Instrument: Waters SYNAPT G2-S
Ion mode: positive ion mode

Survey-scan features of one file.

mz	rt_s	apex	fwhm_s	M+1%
431.222	146	1.1e4	29	-
316.213	146	8.9e3	21	-
274.069	146	6.9e3	12	-
318.229	146	2.8e3	12	-
385.112	146	1.7e3	24	-
139.076	146	1.5e3	29	-
209.154	146	1.1e3	53	-
302.197	150	4.5e4	17	15
162.056	150	9.5e3	25	-
199.022	150	6.0e3	46	-
254.101	150	3.2e3	26	-
260.092	150	2.3e3	29	-
260.186	153	3.4e4	12	-
411.163	153	2.5e4	15	-
239.090	153	1.8e4	12	-
135.045	153	1.6e4	15	-
381.118	153	9.9e3	15	-
146.061	153	8.6e3	15	-
235.132	153	4.9e3	15	-
367.138	153	4.6e3	15	-
269.137	153	4.6e3	15	-
205.085	153	2.2e3	34	-
309.132	153	2.1e3	41	-
135.118	153	2.0e3	20	-
374.085	158	9.2e4	13	16
369.153	158	2.4e4	17	-
334.093	158	1.9e4	17	19
225.111	158	8.6e3	29	-
350.088	158	6.6e3	20	-
356.075	158	6.4e3	17	-
208.096	158	6.3e3	29	-
211.144	158	6.3e3	29	-
373.146	158	2.5e3	20	-
263.090	158	1.6e3	32	-
176.071	161	2.1e4	22	-
237.074	161	1.5e4	17	-
241.105	161	1.5e4	13	-
330.228	161	1.4e4	17	-
235.170	161	1.3e4	12	-
297.145	161	1.3e4	37	-
